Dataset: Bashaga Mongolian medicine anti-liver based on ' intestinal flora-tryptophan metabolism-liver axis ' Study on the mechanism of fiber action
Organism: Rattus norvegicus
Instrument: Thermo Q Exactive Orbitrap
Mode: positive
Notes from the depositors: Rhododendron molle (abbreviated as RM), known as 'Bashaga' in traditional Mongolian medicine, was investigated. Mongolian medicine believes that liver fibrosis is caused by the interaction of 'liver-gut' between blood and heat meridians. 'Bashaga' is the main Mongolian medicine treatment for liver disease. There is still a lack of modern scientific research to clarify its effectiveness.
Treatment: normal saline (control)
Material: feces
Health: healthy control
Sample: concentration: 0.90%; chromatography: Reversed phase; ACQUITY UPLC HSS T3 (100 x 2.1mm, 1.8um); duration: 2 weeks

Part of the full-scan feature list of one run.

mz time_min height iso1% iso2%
293.2477 8.10 2.3e5 - -
201.2354 8.10 2.3e5 - -
195.1384 8.10 2.2e5 - -
396.2046 8.10 2.1e5 - -
453.3366 8.10 1.7e5 - -
385.3101 8.10 1.6e5 - -
395.2408 8.10 1.5e5 - -
116.1438 8.10 1.2e5 - -
384.2382 8.10 1.1e5 - -
498.2833 8.13 1.5e6 24 -
322.2743 8.13 6.0e5 - -
329.2690 8.13 1.2e5 - -
542.3904 8.17 8.5e5 - -
717.3959 8.17 6.5e5 44 -
481.2932 8.17 4.3e5 - -
631.3590 8.17 4.2e5 36 -
499.3772 8.17 2.6e5 - -
418.2697 8.17 2.5e5 - -
739.3777 8.17 2.5e5 - -
367.2634 8.17 2.4e5 - -
316.1835 8.17 2.3e5 41 -
365.1363 8.17 2.1e5 - -
324.2019 8.17 1.3e5 - -
453.3192 8.20 1.7e6 - -
484.3427 8.20 1.5e6 - -
498.3642 8.20 1.1e6 - -
306.2794 8.20 1.1e6 17 -
478.2934 8.20 8.5e5 20 -
312.6874 8.20 7.4e5 - -
391.3359 8.20 6.4e5 - -
427.2825 8.20 5.8e5 - -
510.3558 8.20 5.8e5 - -
225.0912 8.20 5.5e5 - -
501.3561 8.20 5.2e5 - -
209.0963 8.20 3.8e5 - -
475.3273 8.20 3.4e5 - -
245.1901 8.20 2.5e5 - -
391.3207 8.20 2.5e5 - -
605.3129 8.20 2.1e5 - -
163.0756 8.20 2.0e5 - -
485.3262 8.20 1.9e5 - -
601.3336 8.20 1.6e5 - -
161.0963 8.20 1.6e5 - -
398.3867 8.20 1.6e5 - -
331.2638 8.20 1.6e5 - -
461.3632 8.20 1.6e5 - -
109.5158 8.20 1.6e5 - -
503.3359 8.20 1.5e5 - -
431.3528 8.20 1.4e5 - -
200.2529 8.20 1.3e5 - -
821.5327 8.20 1.2e5 - -
843.5458 8.20 1.2e5 - -
371.2948 8.24 2.8e5 - -
209.1902 8.28 4.1e5 - -
229.2722 8.28 1.2e5 - -
471.2997 8.28 1.0e5 - -
146.0603 8.31 1.8e6 10 -
454.3379 8.31 1.6e6 - -
192.0658 8.31 1.3e6 - -
497.3245 8.31 8.5e5 39 -
421.3468 8.31 8.1e5 25 -
374.2253 8.31 7.9e5 14 -
548.3380 8.31 6.6e5 51 -
397.3833 8.31 5.3e5 - -
566.3479 8.31 4.9e5 44 -
588.3299 8.31 4.9e5 26 -
132.0354 8.31 4.6e5 - -
799.5721 8.31 3.9e5 - -
174.0552 8.31 2.6e5 - -
748.4458 8.31 2.2e5 - -
128.0498 8.31 1.8e5 - -
529.3413 8.31 1.6e5 - -
291.1957 8.31 1.4e5 - -
509.3833 8.31 1.4e5 - -
799.5219 8.31 1.2e5 - -
458.3351 8.31 1.1e5 - -
383.2948 8.35 1.3e6 - -
774.4845 8.35 7.6e5 47 -
349.2353 8.35 6.9e5 - -
401.3055 8.35 5.4e5 - -
359.2790 8.35 2.8e5 - -
760.5052 8.35 2.4e5 - -
329.1575 8.35 1.2e5 - -
778.0085 8.35 1.2e5 - -
138.0552 8.35 1.2e5 - -
769.4238 8.35 1.2e5 - -
464.2843 8.35 1.1e5 - -
441.3369 8.39 2.0e6 29 -
410.3117 8.39 1.2e6 19 -
423.3260 8.39 1.2e6 - -
177.1640 8.39 6.5e5 - -
387.2896 8.39 5.1e5 - -
369.2793 8.39 4.4e5 - -
399.2720 8.39 4.1e5 - -
415.2669 8.39 2.7e5 - -
247.1691 8.39 2.6e5 - -
130.1637 8.39 1.7e5 - -
251.1646 8.39 1.6e5 - -
374.7269 8.42 3.8e5 29 -
355.2846 8.42 3.7e5 - -
